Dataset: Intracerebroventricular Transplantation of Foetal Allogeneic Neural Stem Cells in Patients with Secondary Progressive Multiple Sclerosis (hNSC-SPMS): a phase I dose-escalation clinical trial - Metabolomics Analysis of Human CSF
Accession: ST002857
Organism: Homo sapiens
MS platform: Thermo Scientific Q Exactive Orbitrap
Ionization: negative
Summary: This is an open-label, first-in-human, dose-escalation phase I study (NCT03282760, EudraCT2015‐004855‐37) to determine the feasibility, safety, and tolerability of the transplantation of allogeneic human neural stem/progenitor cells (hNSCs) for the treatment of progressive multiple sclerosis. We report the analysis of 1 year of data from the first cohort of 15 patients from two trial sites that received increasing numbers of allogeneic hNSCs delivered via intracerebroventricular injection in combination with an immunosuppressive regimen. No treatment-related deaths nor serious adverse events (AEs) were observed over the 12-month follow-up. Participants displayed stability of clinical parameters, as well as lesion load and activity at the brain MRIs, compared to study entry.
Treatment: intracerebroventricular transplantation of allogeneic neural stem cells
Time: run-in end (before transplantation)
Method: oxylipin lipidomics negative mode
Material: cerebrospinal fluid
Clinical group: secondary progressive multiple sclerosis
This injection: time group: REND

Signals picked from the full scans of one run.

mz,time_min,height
449.2544,4.41,6.5e4
455.0722,4.41,6.3e4
634.0340,4.41,5.4e4
163.0866,4.41,4.7e4
393.1048,4.41,3.9e4
431.0326,4.42,2.3e5
221.1542,4.42,2.0e5
487.0221,4.42,1.0e5
165.1002,4.42,8.3e4
411.1579,4.42,5.3e4
729.3648,4.42,4.6e4
149.0599,4.42,4.4e4
505.0514,4.42,4.3e4
148.0508,4.42,4.2e4
250.1447,4.43,1.6e5
349.2361,4.43,6.8e4
127.0368,4.43,2.9e4
146.9601,4.43,2.9e4
204.9400,4.43,2.9e4
124.0504,4.43,2.5e4
153.0661,4.43,2.0e4
313.1646,4.43,1.7e5
730.1795,4.43,4.6e4
216.1237,4.43,4.2e4
185.0813,4.43,3.8e4
156.8939,4.43,3.5e4
498.0936,4.43,3.2e4
283.2281,4.43,1.9e4
241.1807,4.44,5.0e4
255.1965,4.44,4.1e4
158.8923,4.44,3.4e4
289.9369,4.44,3.1e4
411.0194,4.44,2.7e4
194.0812,4.44,2.3e4
279.1637,4.44,1.5e5
645.0659,4.44,1.5e5
635.0372,4.44,8.5e4
523.0617,4.44,5.4e4
369.1271,4.44,5.1e4
637.0352,4.44,5.0e4
551.1482,4.44,2.7e4
169.0861,4.44,2.1e4
379.1560,4.45,2.2e5
353.2009,4.45,1.8e5
183.0109,4.45,3.6e4
134.0348,4.45,3.3e4
124.0392,4.45,2.7e4
241.2172,4.45,2.0e4
165.2616,4.45,2.3e5
388.2702,4.46,1.3e5
483.1030,4.46,3.5e4
269.1509,4.46,2.6e4
179.0820,4.46,2.1e4
452.0723,4.47,1.9e5
761.1503,4.47,1.3e5
539.0941,4.47,1.3e5
240.0637,4.47,7.8e4
306.9613,4.47,7.6e4
487.0539,4.47,6.2e4
469.0435,4.47,5.7e4
530.0037,4.47,5.1e4
717.1062,4.47,4.7e4
491.1075,4.47,4.5e4
525.0382,4.47,4.1e4
160.9727,4.47,3.1e4
229.1807,4.47,2.9e4
224.9989,4.47,2.7e4
301.0232,4.47,2.8e5
491.0007,4.47,2.8e5
581.0485,4.47,2.8e5
567.0885,4.47,2.8e5
418.9584,4.47,2.5e5
701.2525,4.47,2.1e5
465.0924,4.47,1.9e5
453.0373,4.47,1.9e5
232.9244,4.47,1.7e5
208.9751,4.47,1.6e5
347.0115,4.47,1.5e5
346.0308,4.47,1.3e5
305.9638,4.47,1.1e5
465.0555,4.47,1.1e5
689.1114,4.47,1.0e5
347.0282,4.47,9.8e4
350.9707,4.47,9.7e4
363.0423,4.47,9.4e4
102.9554,4.47,8.6e4
667.0475,4.47,6.6e4
302.9852,4.47,6.0e4
527.0200,4.47,5.3e4
244.9972,4.47,5.1e4
431.1239,4.47,5.0e4
388.8604,4.47,4.9e4
485.0545,4.47,4.6e4
534.9655,4.47,4.2e4
480.9736,4.47,3.6e4
611.1341,4.47,3.4e4
503.0497,4.47,3.2e4
154.9462,4.47,3.2e4
154.9952,4.47,3.2e4
102.7794,4.47,2.9e4
104.9525,4.47,2.5e4
142.9951,4.47,2.5e4
477.0930,4.48,2.9e5
282.9944,4.48,2.7e5
503.0694,4.48,2.1e5
226.9864,4.48,1.5e5
301.0057,4.48,1.3e5
274.9716,4.48,1.3e5
507.1389,4.48,1.2e5
180.9723,4.48,1.2e5
417.0707,4.48,1.1e5
319.2275,4.48,1.1e5
488.1078,4.48,1.1e5
457.0513,4.48,9.7e4
583.4326,4.48,9.7e4
634.0149,4.48,9.5e4
433.0129,4.48,7.8e4
287.0444,4.48,7.7e4
558.9896,4.48,6.9e4
473.0294,4.48,6.8e4
483.0593,4.48,6.7e4
501.0513,4.48,6.6e4
474.0934,4.48,5.9e4
491.0898,4.48,5.6e4
519.1401,4.48,5.5e4
443.0124,4.48,4.8e4
507.1042,4.48,4.8e4
128.9583,4.48,4.6e4
266.9631,4.48,4.0e4
505.1245,4.48,3.6e4
569.0669,4.48,3.5e4
405.0883,4.48,3.4e4
397.2254,4.48,9.8e4
525.0563,4.48,4.3e4
535.1340,4.48,2.7e4
421.2273,4.49,8.8e4
489.0006,4.49,4.3e4
452.0233,4.49,2.6e4
441.2519,4.49,4.6e4
146.9601,4.49,2.7e4
485.2782,4.49,2.6e4
213.1128,4.49,2.3e4
523.0617,4.50,9.1e4
151.0867,4.50,2.1e4
409.2729,4.50,9.0e4
313.2386,4.50,6.1e4
451.0228,4.50,6.0e4
729.4802,4.50,4.3e4
416.3376,4.50,3.4e4
389.2538,4.50,2.6e4
658.1583,4.50,2.6e4
253.2172,4.50,2.5e4
479.0181,4.50,2.0e4
134.0461,4.51,2.1e4
538.3151,4.52,7.9e4
423.0441,4.52,3.5e4
463.0780,4.52,3.2e4
410.0213,4.52,2.5e4
161.8931,4.52,2.5e4
130.9825,4.52,2.1e4
447.0644,4.52,1.8e5
619.2890,4.52,4.0e4
159.1017,4.52,2.9e4
242.9433,4.52,2.3e4
588.3309,4.53,7.4e4
414.3225,4.53,3.3e4
162.0188,4.53,2.5e4
345.1320,4.54,4.8e4
156.8939,4.54,3.5e4
116.9196,4.54,3.2e4
165.2613,4.54,4.8e4
127.0865,4.54,2.4e4
149.1984,4.54,2.4e4
327.0942,4.54,2.3e4
341.2697,4.55,5.3e4
789.4226,4.55,2.8e4
164.8206,4.55,2.3e4
385.2599,4.55,2.1e4
525.0407,4.55,2.0e4
222.1246,4.55,2.0e4
612.3310,4.56,1.2e5
564.3310,4.56,1.9e5
632.3184,4.56,1.9e4
162.8926,4.57,5.2e4
316.9480,4.57,2.1e4
165.0658,4.57,2.0e4
407.2571,4.58,2.0e5
431.3168,4.58,2.3e4
179.0557,4.58,2.2e4
373.1632,4.58,2.1e4
185.0813,4.58,2.1e4
409.2728,4.58,1.3e5
297.2436,4.58,1.0e5
303.9889,4.58,3.1e4
305.1760,4.59,2.0e5
160.8918,4.60,3.8e4
503.2865,4.60,3.2e4
307.0473,4.60,2.7e4
295.2281,4.61,2.3e4
564.3569,4.61,2.1e4
233.0281,4.61,2.1e4
134.8935,4.61,1.9e4
315.0581,4.62,2.9e5
524.2784,4.62,1.0e5
300.0432,4.62,1.0e5
407.1455,4.62,7.1e4
316.0572,4.62,5.6e4
656.3186,4.62,4.9e4
433.0121,4.62,4.7e4
425.0714,4.62,4.5e4
317.0543,4.62,4.1e4
578.3021,4.62,4.0e4
528.3091,4.62,3.9e4
301.0411,4.62,3.2e4
289.9370,4.62,3.2e4
424.0743,4.62,2.9e4
270.2157,4.62,2.7e4
199.1698,4.62,2.6e4
243.1965,4.62,1.0e5
249.9781,4.62,3.8e4
323.1903,4.62,3.2e4
479.0175,4.62,2.8e4
227.2014,4.62,2.1e4
337.1848,4.62,2.0e4
335.1901,4.63,6.2e4
509.0098,4.64,2.4e5
635.0373,4.64,2.4e5
645.0662,4.64,1.5e5
667.0484,4.64,7.4e4
418.9588,4.64,6.9e4
689.0929,4.64,5.3e4
759.0437,4.64,4.8e4
662.0565,4.64,2.6e4
713.0528,4.64,2.6e4
683.0932,4.64,1.9e4
205.1593,4.64,6.9e4
576.9974,4.64,3.7e4
608.3579,4.66,2.9e4
632.3185,4.66,1.2e5
554.3021,4.66,9.5e4
504.3097,4.66,8.2e4
282.9952,4.66,8.1e4
379.1892,4.66,4.3e4
403.0924,4.66,3.7e4
181.0975,4.66,2.6e4
158.8922,4.66,2.5e4
700.3061,4.66,2.3e4
449.0980,4.66,2.1e4
149.0959,4.66,1.9e4
583.1197,4.67,2.3e5
393.1720,4.67,1.8e5
241.0389,4.67,1.7e5
573.0908,4.67,1.3e5
537.1143,4.67,3.4e4
627.1463,4.67,3.3e4
526.3152,4.67,3.0e4
298.2469,4.67,2.2e4
399.2752,4.68,3.8e4
317.0371,4.68,2.8e4
438.0795,4.68,2.1e4
500.2787,4.68,7.7e4
527.0209,4.68,3.6e4
383.1431,4.68,3.5e4
489.3588,4.68,2.6e4
327.1907,4.69,5.6e4
487.0174,4.69,2.4e4
299.2593,4.70,2.1e5
495.0492,4.70,1.9e5
449.0436,4.70,5.9e4
283.2644,4.70,5.5e4
485.0202,4.70,3.4e4
653.3018,4.70,3.2e4
367.2453,4.70,3.0e4
361.1669,4.70,2.8e4
461.1587,4.70,2.6e4
105.0445,4.70,2.3e4
259.1191,4.71,2.9e4
560.3808,4.71,2.3e4
345.2285,4.71,2.1e4
493.0699,4.72,1.0e5
450.0622,4.72,2.5e4
398.3277,4.72,2.5e4
483.0410,4.72,2.3e4
327.2543,4.72,2.2e4
411.2906,4.73,3.9e4
476.2785,4.73,6.0e4
499.0723,4.74,3.3e4
329.0584,4.75,2.1e4
523.0623,4.76,2.0e5
389.0412,4.76,2.2e4
559.0387,4.76,1.9e4
271.2281,4.77,1.3e5
659.1182,4.77,5.4e4
525.0411,4.77,5.1e4
331.2128,4.77,3.2e4
649.0893,4.77,1.9e4
407.0863,4.79,1.0e5
493.1242,4.79,1.0e5
671.4171,4.79,8.4e4
339.2904,4.79,7.6e4
443.0626,4.79,3.5e4
471.0799,4.79,3.4e4
627.4960,4.79,2.6e4
173.0298,4.79,2.1e4
331.0528,4.80,1.6e5
313.0424,4.80,1.2e5
635.4257,4.80,5.2e4
395.2438,4.80,3.8e4
379.2685,4.80,2.8e4
359.0478,4.80,2.7e4
333.0491,4.80,2.5e4
317.1970,4.80,4.7e4
613.0760,4.81,1.6e5
527.0206,4.81,1.2e5
433.0118,4.81,1.0e5
551.1475,4.82,2.9e5
164.8208,4.82,2.6e5
207.0869,4.82,1.7e5
357.0139,4.82,1.4e5
147.0291,4.82,1.2e5
227.0037,4.82,1.1e5
121.0283,4.82,9.5e4
210.0660,4.82,3.0e5
150.9877,4.82,2.9e5
226.0068,4.82,2.0e5
422.1904,4.82,1.7e5
431.0324,4.82,1.7e5
282.9949,4.82,1.6e5
307.0348,4.82,1.5e5
221.0483,4.82,1.4e5
137.0263,4.82,1.4e5
103.0387,4.82,1.2e5
192.9803,4.82,1.0e5
565.1637,4.82,1.0e5
706.0550,4.82,9.3e4
243.0354,4.82,9.2e4
154.0862,4.82,8.8e4
225.7567,4.82,7.9e4
152.9671,4.82,7.9e4
206.9961,4.83,2.9e5
135.0470,4.83,2.5e5
223.6763,4.83,2.3e5
242.0385,4.83,1.7e5
239.6697,4.83,1.7e5
590.3469,4.83,1.5e5
169.0336,4.83,1.3e5
240.6645,4.83,1.3e5
118.9611,4.83,1.2e5
171.0265,4.83,1.0e5
158.9775,4.83,9.0e4
213.0427,4.83,6.5e4
178.0978,4.83,6.2e4
173.1175,4.83,5.9e4
224.6749,4.83,1.4e5
561.0414,4.83,1.0e5
325.2169,4.83,8.8e4
133.9848,4.83,7.5e4
553.1268,4.84,2.5e5
446.0848,4.84,2.1e5
243.1966,4.84,6.9e4
271.0128,4.84,2.0e5
347.0111,4.84,1.2e5
577.0878,4.84,7.2e4
593.4537,4.85,7.9e4
411.1581,4.85,4.1e4
154.9461,4.85,2.3e4
223.1217,4.86,8.7e4
447.3328,4.86,7.5e4
414.3226,4.86,6.1e4
443.3490,4.86,4.2e4
156.8939,4.86,4.0e4
661.0263,4.86,3.9e4
315.0580,4.87,1.5e5
436.0827,4.87,6.9e4
593.1226,4.87,6.6e4
146.9820,4.87,4.9e4
393.1721,4.87,4.5e4
388.0975,4.87,4.3e4
166.0864,4.87,3.5e4
267.1575,4.87,3.3e4
162.0188,4.87,3.0e4
423.0741,4.87,1.3e5
659.0274,4.87,6.0e4
599.0604,4.87,4.1e4
614.0771,4.87,4.0e4
148.0506,4.87,3.2e4
169.0973,4.87,3.1e4
185.0423,4.87,2.8e4
317.0548,4.87,2.7e4
134.0348,4.87,2.7e4
297.2436,4.88,1.1e5
299.2589,4.88,1.0e5
289.1657,4.88,6.2e4
398.3272,4.88,5.9e4
143.0452,4.88,4.5e4
365.2699,4.88,4.5e4
429.2970,4.88,4.5e4
223.3805,4.88,3.4e4
242.9431,4.88,3.1e4
560.3804,4.88,3.1e4
